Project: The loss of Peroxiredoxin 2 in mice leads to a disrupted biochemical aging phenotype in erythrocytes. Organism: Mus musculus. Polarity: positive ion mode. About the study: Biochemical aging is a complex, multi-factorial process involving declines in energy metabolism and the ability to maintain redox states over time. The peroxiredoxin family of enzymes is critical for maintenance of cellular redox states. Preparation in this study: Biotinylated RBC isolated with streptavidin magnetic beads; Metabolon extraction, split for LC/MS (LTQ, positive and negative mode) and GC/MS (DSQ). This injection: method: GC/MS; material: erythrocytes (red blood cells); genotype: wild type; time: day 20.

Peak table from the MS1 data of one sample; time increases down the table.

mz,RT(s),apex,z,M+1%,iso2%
209.0,725,8.4e4,-,-,-
281.2,726,1.2e5,-,-,-
217.1,726,6.4e4,-,-,-
135.2,727,7.1e4,-,-,-
191.1,727,8.9e4,-,-,-
281.3,728,1.0e5,-,-,-
58.9,728,6.8e4,-,-,-
280.9,729,9.7e4,-,-,-
116.0,729,8.5e4,-,-,-
70.1,729,7.4e4,-,-,-
144.3,729,6.7e4,-,-,-
67.0,729,6.5e4,-,-,-
98.0,729,6.3e4,-,-,-
297.4,729,6.1e4,-,-,-
69.1,729,2.3e5,-,-,-
72.1,729,2.1e5,-,-,-
131.1,729,2.0e5,-,-,-
57.1,729,2.0e5,1,11,-
133.0,729,1.6e5,-,-,-
71.1,729,1.1e5,-,-,-
146.3,729,1.1e5,-,-,-
130.1,729,1.1e5,-,-,-
83.2,729,1.1e5,-,-,-
59.2,729,8.1e4,-,-,-
95.2,729,8.0e4,-,-,-
89.1,729,6.9e4,-,-,-
201.2,729,6.2e4,-,-,-
56.2,729,6.2e4,-,-,-
61.0,729,6.2e4,-,-,-
97.1,729,6.1e4,-,-,-
128.7,730,1.0e5,-,-,-
206.2,730,8.1e4,-,-,-
81.1,730,6.3e4,-,-,-
208.1,732,1.5e5,-,-,-
193.1,732,9.0e4,-,-,-
217.3,732,8.6e4,-,-,-
191.0,732,7.6e4,-,-,-
133.1,732,7.5e4,-,-,-
281.2,733,1.2e5,1,22,23
148.1,733,6.3e4,-,-,-
69.1,733,6.2e4,-,-,-
299.2,734,1.1e5,-,-,-
217.3,734,6.1e4,-,-,-
341.2,735,6.3e4,1,29,-
96.1,735,7.6e4,-,-,-
72.2,735,7.4e4,-,-,-
209.1,735,8.3e4,-,-,-
96.4,735,6.1e4,-,-,-
283.1,736,6.2e4,-,-,-
205.8,737,6.4e4,-,-,-
191.2,738,9.8e4,-,-,-
355.2,739,6.2e4,-,-,-
206.3,741,1.1e5,-,-,-
205.2,741,8.1e4,-,-,-
204.3,742,1.6e5,-,-,-
340.9,742,6.2e4,1,36,-
193.1,743,7.3e4,-,-,-
72.1,743,6.0e4,-,-,-
147.3,744,1.3e5,-,-,-
56.1,745,1.0e5,-,-,-
119.1,745,9.6e4,-,-,-
280.6,745,8.0e4,-,-,-
65.4,745,6.6e4,-,-,-
71.1,745,2.3e5,-,-,-
78.1,745,1.6e5,-,-,-
77.0,745,1.1e5,-,-,-
70.1,745,1.0e5,-,-,-
117.1,745,9.9e4,-,-,-
103.2,745,8.7e4,-,-,-
118.2,745,8.5e4,-,-,-
89.3,745,7.9e4,-,-,-
134.0,745,7.7e4,-,-,-
78.9,745,7.4e4,-,-,-
129.2,745,6.4e4,-,-,-
67.0,745,6.0e4,-,-,-
69.0,745,1.6e5,-,-,-
85.2,745,1.2e5,-,-,-
70.4,745,7.7e4,-,-,-
148.1,745,6.1e4,-,-,-
72.5,746,1.5e5,-,-,-
209.1,747,1.2e5,-,-,-
96.3,747,6.3e4,-,-,-
147.7,747,7.0e4,-,-,-
283.2,748,6.2e4,-,-,-
221.3,748,6.0e4,-,-,-
299.1,748,1.2e5,-,-,-
193.2,750,7.1e4,-,-,-
86.2,750,6.8e4,-,-,-
72.0,751,6.0e4,-,-,-
217.2,751,1.2e5,1,19,-
204.2,751,1.2e5,-,-,-
205.1,751,1.1e5,-,-,-
117.0,751,8.4e4,-,-,-
206.5,751,1.8e5,-,-,-
191.2,751,1.1e5,-,-,-
146.7,753,1.3e5,-,-,-
282.2,753,6.4e4,-,-,-
148.2,754,7.8e4,-,-,-
96.3,754,7.7e4,-,-,-
341.2,754,7.4e4,-,-,-
